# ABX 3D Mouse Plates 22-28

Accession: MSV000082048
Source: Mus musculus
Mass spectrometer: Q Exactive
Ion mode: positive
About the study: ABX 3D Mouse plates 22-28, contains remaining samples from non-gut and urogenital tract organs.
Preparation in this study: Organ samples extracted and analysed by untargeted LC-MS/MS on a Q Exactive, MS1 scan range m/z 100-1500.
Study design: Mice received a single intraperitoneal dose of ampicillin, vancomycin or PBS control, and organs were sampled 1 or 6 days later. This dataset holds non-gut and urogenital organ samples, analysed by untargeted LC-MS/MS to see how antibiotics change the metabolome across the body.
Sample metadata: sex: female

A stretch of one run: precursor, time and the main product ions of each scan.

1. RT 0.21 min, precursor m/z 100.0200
58.933(3)
58.954(5)
58.998(44)
59.931(3)
59.941(9)
59.999(4)
72.937(2)
77.009(20)
82.014(100)
83.015(7)
88.004(3)
95.019(2)

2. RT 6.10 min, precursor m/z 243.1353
66.914(4)
111.029(4)
116.972(5)
220.907(10)
233.899(7)
243.136(100)

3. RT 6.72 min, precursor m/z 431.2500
55.941(4)
81.070(9)
113.000(41)
157.153(5)
169.026(100)
222.853(4)
311.294(27)
312.299(7)

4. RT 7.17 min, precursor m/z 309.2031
52.920(5)
72.047(6)
114.957(6)
140.959(8)
204.941(7)
221.906(7)
244.982(28)
290.256(8)
309.203(100)

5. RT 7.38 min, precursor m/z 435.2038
113.000(11)
131.000(11)
140.985(25)
143.000(6)
145.016(7)
155.000(9)
157.016(27)
165.020(8)
169.027(15)
171.031(9)
177.022(11)
179.036(6)
181.053(7)
183.032(14)
185.011(14)
186.992(6)
189.005(11)
191.036(12)
201.006(7)
205.000(7)
209.048(7)
215.021(24)
227.021(6)
231.017(9)
241.040(7)
243.017(35)
245.033(27)
257.031(14)
259.047(23)
283.047(11)
285.063(11)
297.065(8)
323.080(8)
361.167(6)
433.189(7)
435.204(100)

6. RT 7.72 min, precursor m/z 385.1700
131.000(13)
140.985(34)
143.000(22)
153.993(10)
155.000(14)
157.016(13)
167.000(16)
168.980(9)
169.016(14)
170.995(32)
174.990(42)
177.021(15)
183.031(10)
185.011(28)
186.990(17)
189.006(100)
190.999(14)
191.037(11)
197.011(19)
199.026(13)
201.005(10)
203.021(17)
205.014(12)
209.011(21)
211.026(21)
215.019(16)
215.040(10)
217.053(12)
223.026(17)
225.042(10)
237.042(13)
249.041(9)
251.058(10)
271.100(11)
275.057(11)
385.168(90)

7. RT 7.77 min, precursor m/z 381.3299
129.048(16)
138.085(3)
145.043(20)
163.047(2)
178.801(2)
229.934(2)
363.318(9)
365.298(2)
381.330(100)

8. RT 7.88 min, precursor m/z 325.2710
116.972(4)
165.906(2)
233.900(11)
238.880(3)
243.885(8)
261.895(23)
278.851(2)
325.271(100)

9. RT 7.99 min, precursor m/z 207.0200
115.964(100)
116.973(4)
133.975(20)
156.991(4)
165.991(8)
184.001(10)

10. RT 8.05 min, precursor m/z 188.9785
107.061(28)
148.087(100)
172.088(55)

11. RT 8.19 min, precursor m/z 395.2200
64.916(3)
90.916(4)
115.964(4)
116.972(32)
116.984(20)
131.000(20)
143.001(7)
145.016(20)
155.037(7)
156.979(7)
158.995(25)
167.036(5)
169.052(5)
170.995(24)
173.011(57)
174.990(71)
177.006(29)
181.052(8)
185.011(25)
185.047(5)
187.026(19)
189.005(58)
191.022(6)
199.026(17)
203.021(16)
209.084(10)
213.043(9)
281.765(4)
313.167(63)
331.177(100)
332.184(14)
349.189(37)
354.196(7)
375.122(4)

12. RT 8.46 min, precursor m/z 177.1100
58.066(5)
88.022(6)
94.900(18)
116.972(7)
118.968(5)
119.049(7)
125.842(4)
135.091(5)
135.926(57)
136.087(21)
138.958(5)
153.937(100)
153.980(8)
159.093(5)
171.947(5)
177.114(77)

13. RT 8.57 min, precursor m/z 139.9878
57.935(19)
74.097(6)
98.961(11)
116.972(100)
139.988(5)

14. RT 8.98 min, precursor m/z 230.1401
58.066(7)
60.893(5)
142.938(7)
148.087(15)
230.142(100)

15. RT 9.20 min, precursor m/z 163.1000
71.930(3)
72.937(27)
90.948(7)
105.034(2)
112.967(2)
113.964(92)
122.071(10)
131.974(25)
146.071(2)
147.092(2)
163.098(100)

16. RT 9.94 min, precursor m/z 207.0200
115.964(100)
116.972(6)
133.975(19)
156.991(4)
165.991(5)
184.002(11)

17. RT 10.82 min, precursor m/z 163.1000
113.964(3)
122.071(15)
136.076(4)
163.098(100)

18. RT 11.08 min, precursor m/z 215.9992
71.946(4)
87.977(100)
173.989(47)
189.079(5)

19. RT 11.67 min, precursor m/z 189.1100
86.968(19)
107.060(39)
148.087(100)
172.087(96)

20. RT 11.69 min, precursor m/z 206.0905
58.066(7)
115.964(100)
116.053(4)
116.971(3)
122.924(3)
123.045(3)
133.975(16)
149.059(4)
164.082(5)
164.118(5)
165.090(3)
184.001(6)
189.091(4)
206.091(18)
